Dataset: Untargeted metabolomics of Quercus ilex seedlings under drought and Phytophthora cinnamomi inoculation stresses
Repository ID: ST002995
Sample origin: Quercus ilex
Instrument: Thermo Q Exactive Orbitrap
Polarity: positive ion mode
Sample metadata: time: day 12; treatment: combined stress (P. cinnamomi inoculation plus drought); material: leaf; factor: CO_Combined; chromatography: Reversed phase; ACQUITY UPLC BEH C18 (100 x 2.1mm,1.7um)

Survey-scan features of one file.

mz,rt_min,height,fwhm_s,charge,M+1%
207.1739,10.64,2.8e6,3,1,17
191.1790,10.64,2.2e6,4,1,17
340.2152,10.65,1.0e7,2,1,20
294.2188,10.65,5.2e6,3,1,23
511.5187,10.65,3.0e6,2,1,33
372.2412,10.65,1.7e6,2,-,-
346.2321,10.65,1.4e6,2,-,-
335.2549,10.66,2.3e6,3,1,20
736.6200,10.66,1.5e6,2,1,46
441.3719,10.67,9.0e6,2,1,32
423.3611,10.67,6.5e6,2,1,35
543.3345,10.67,6.2e6,2,1,37
376.3176,10.67,1.9e6,2,1,28
457.3666,10.67,1.8e6,4,1,33
549.3517,10.67,1.7e6,2,1,28
458.3979,10.67,1.4e6,2,1,33
497.3384,10.67,1.3e6,3,1,40
125.9860,10.67,1.0e7,15,-,-
184.9729,10.68,2.0e6,38,-,-
167.0580,10.68,1.5e6,71,-,-
325.2707,10.68,5.1e6,3,1,18
353.2654,10.69,4.2e6,2,1,18
545.4012,10.69,2.1e6,4,-,-
589.4272,10.69,1.4e6,4,1,32
369.2966,10.69,1.1e7,3,1,24
413.3228,10.69,9.9e6,3,1,24
457.3490,10.69,7.4e6,3,1,27
501.3750,10.69,3.5e6,3,1,30
220.9341,10.69,3.0e6,14,-,-
70.9802,10.69,2.6e6,97,-,-
348.2863,10.69,1.2e6,1,-,-
74.0962,10.70,8.3e6,16,-,-
408.3674,10.70,1.5e6,4,-,-
303.2312,10.70,1.5e6,2,-,-
290.2447,10.71,5.8e6,2,1,17
268.2631,10.71,5.8e6,2,1,18
368.4237,10.71,1.5e6,3,-,-
364.3414,10.71,1.2e6,2,-,-
79.0751,10.71,3.2e6,9,-,-
582.4117,10.71,2.1e6,4,1,41
